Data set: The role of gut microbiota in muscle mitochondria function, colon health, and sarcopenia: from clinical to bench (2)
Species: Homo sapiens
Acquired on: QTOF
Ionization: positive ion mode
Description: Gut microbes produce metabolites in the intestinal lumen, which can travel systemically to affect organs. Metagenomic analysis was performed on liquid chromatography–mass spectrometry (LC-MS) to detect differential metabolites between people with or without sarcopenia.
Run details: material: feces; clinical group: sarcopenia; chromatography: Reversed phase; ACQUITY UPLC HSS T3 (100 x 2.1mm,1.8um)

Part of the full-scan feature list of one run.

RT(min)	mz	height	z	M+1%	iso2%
4.66	369.2	1.3e4	1	16	-
4.66	391.2	5.6e3	1	17	-
4.66	200.1	2.6e3	-	-	-
4.69	593.3	4.0e4	1	25	-
4.70	595.4	1.1e6	1	34	5
4.72	617.3	1.2e4	1	29	5
4.72	633.3	2.9e3	1	30	11
4.78	625.4	5.7e4	1	26	4
4.80	937.5	3.2e3	1	45	-
4.81	321.2	3.4e4	1	12	2
4.81	641.4	2.5e4	1	25	4
4.81	663.3	1.1e4	1	29	5
4.81	343.2	7.6e3	1	18	-
4.87	212.1	3.0e3	1	11	-
4.88	389.2	5.5e3	1	18	-
4.90	335.2	1.6e4	1	4	-
4.90	210.1	1.3e4	1	10	-
4.90	357.2	2.8e3	1	16	-
4.93	351.2	1.5e4	1	13	-
4.93	373.2	4.5e3	1	15	-
4.96	354.1	3.0e5	1	12	2
4.96	625.4	1.0e5	1	28	3
4.98	595.3	2.0e5	-	-	-
4.98	591.3	4.3e3	1	29	-
4.99	500.3	4.4e3	1	22	-
4.99	447.3	2.6e3	1	27	-
5.00	505.3	3.7e3	1	23	-
5.07	498.3	2.3e4	1	21	-
5.07	519.2	2.9e3	1	28	-
5.08	481.3	2.5e4	1	17	-
5.08	503.3	8.4e3	1	20	-
5.08	983.5	4.7e3	1	45	13
5.10	655.4	2.3e4	1	26	5
5.12	353.2	5.9e3	1	15	-
5.15	307.1	2.8e4	1	6	3
5.15	243.1	5.9e3	1	6	-
5.17	467.3	8.3e3	1	25	-
5.18	922.0	9.9e4	-	-	-
5.18	185.1	3.0e3	1	10	-
5.19	609.4	1.0e4	1	25	5
5.27	414.3	2.8e3	1	25	-
5.32	321.2	1.2e4	1	14	-
5.32	210.1	1.3e4	1	9	-
5.32	389.2	9.7e3	1	16	3
5.33	335.2	2.1e4	1	13	2
5.33	357.2	2.7e3	1	19	-
5.34	246.2	7.9e3	1	15	-
5.36	547.3	2.5e3	1	33	-
5.37	549.3	3.2e5	1	28	-
5.37	571.3	3.7e3	1	30	-
5.42	290.3	3.0e3	1	15	-
5.43	551.4	1.8e4	1	25	4
5.48	579.4	5.0e3	1	29	-
5.52	375.1	2.7e3	1	17	-
5.52	490.4	1.2e4	1	24	3
5.59	211.1	2.6e3	-	-	-
5.61	720.4	1.9e4	1	31	26
5.64	128.0	2.8e3	-	-	-
5.71	379.3	8.8e3	1	21	-
5.71	398.3	5.8e3	1	22	-
5.76	368.1	3.2e5	1	15	3
5.81	400.4	3.1e4	-	-	-
5.83	401.4	3.5e4	-	-	-
5.91	400.4	5.0e5	1	24	2
5.91	835.7	1.6e4	1	44	-
5.91	862.7	3.7e3	1	50	14
5.97	922.0	9.0e4	-	-	-
6.06	398.3	2.4e4	1	18	-
6.06	275.2	2.5e3	1	18	19
6.09	922.0	8.8e4	-	-	-
6.11	453.3	2.6e3	1	23	-
6.15	363.2	5.3e3	1	14	11
6.22	227.1	1.1e5	1	7	1
6.22	87.0	5.0e4	1	3	1
6.22	333.2	2.3e4	1	14	-
6.22	205.1	1.3e4	1	8	-
6.26	302.2	2.5e3	1	24	-
6.27	323.2	4.2e3	1	16	-
6.31	274.3	1.5e5	1	11	1
6.36	318.3	6.2e4	1	13	1
6.43	362.3	6.5e3	1	19	-
6.64	228.2	8.8e3	1	13	-
6.64	250.2	5.3e3	1	10	-
6.87	292.2	3.7e4	1	15	1
6.87	185.1	2.8e3	1	11	-
6.91	385.4	3.1e3	1	25	-
6.99	261.1	3.6e3	1	20	-
7.05	121.1	1.4e4	-	-	-
7.08	393.3	4.0e3	1	24	-
7.12	99.0	8.4e3	1	3	-
7.23	302.3	5.9e4	1	12	1
7.27	346.3	1.2e4	1	17	-
7.34	437.2	2.4e3	1	24	-
7.35	415.2	8.7e3	1	19	-
7.36	409.3	3.1e3	1	19	9
7.42	286.1	8.7e4	1	11	-
7.43	308.1	3.4e3	-	-	-
7.58	393.3	1.9e5	1	15	1
7.58	376.3	7.3e4	1	14	2
7.58	398.2	5.6e4	1	15	1
